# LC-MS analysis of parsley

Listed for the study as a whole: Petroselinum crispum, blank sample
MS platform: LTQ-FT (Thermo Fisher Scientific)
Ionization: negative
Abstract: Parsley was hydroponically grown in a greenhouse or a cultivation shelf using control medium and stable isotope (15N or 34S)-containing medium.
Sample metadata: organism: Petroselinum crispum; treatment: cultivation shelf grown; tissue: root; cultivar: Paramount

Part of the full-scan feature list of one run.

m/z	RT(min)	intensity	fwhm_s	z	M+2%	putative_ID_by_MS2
516.222	101.52	9.9e3	240	-	-
517.721	101.52	8.6e3	240	-	-
398.258	101.52	7.0e3	221	-	-
944.936	101.52	6.1e3	295	-	-
747.098	101.52	5.2e3	718	-	-
560.328	101.52	5.1e3	313	-	-
315.254	101.83	6.0e4	130	1	-	C18H35O4-
723.525	101.83	2.8e4	91	1	27
1078.766	101.83	2.1e4	350	1	64
253.254	101.83	1.1e4	128	-	-
750.207	101.83	7.7e3	258	-	-
520.219	101.83	5.5e3	148	-	-
843.528	102.13	5.1e3	164	-	-
513.238	102.43	1.1e4	220	1	-
490.320	102.43	6.8e3	183	-	-
614.194	102.43	5.5e3	220	-	-
576.318	102.43	4.8e3	128	-	-
453.271	102.74	2.0e5	239	1	9
299.259	102.74	7.7e4	164	1	-	C18H35O3-
536.309	102.74	5.5e4	219	1	12
707.531	102.74	5.1e4	110	1	22
575.321	102.74	1.4e4	276	-	-
345.265	102.74	9.3e3	73	-	-
609.146	102.74	6.8e3	295	1	-
677.026	102.74	5.3e3	203	-	-
443.242	103.04	1.2e5	239	1	43
583.353	103.04	1.6e4	313	1	29
451.291	103.04	1.4e4	276	1	-
765.556	103.04	9.8e3	183	1	-
666.390	103.04	8.8e3	220	-	-
310.114	103.04	7.6e3	333	-	-
534.327	103.04	5.7e3	165	-	-
439.284	103.35	3.3e4	276	1	-
470.262	103.35	3.3e4	146	1	11
407.265	103.35	3.1e4	350	1	-
505.375	103.35	1.8e4	220	1	-
537.232	103.35	1.1e4	146	-	-
521.256	103.35	9.5e3	183	-	-
519.335	103.35	7.1e3	238	-	-
755.519	103.35	6.5e3	256	-	-
527.290	103.66	1.1e4	295	1	-
496.348	103.66	9.9e3	276	-	-
513.303	103.66	6.4e3	202	1	-
573.323	103.96	2.6e4	276	1	-
679.549	103.96	2.4e4	183	-	-
517.259	103.96	1.7e4	295	1	40
544.280	103.96	9.1e3	166	-	-
743.508	103.96	7.1e3	183	-	-
601.347	103.96	5.7e3	128	-	-
688.581	104.27	2.3e4	256	-	-
751.567	104.27	7.8e3	110	-	-
761.597	104.27	5.5e3	183	-	-
566.346	104.27	5.2e3	183	-	-
959.694	104.27	4.8e3	148	-	-
562.955	104.88	5.1e3	148	-	-
563.140	105.51	2.9e4	80	-	-	C26H27O14-
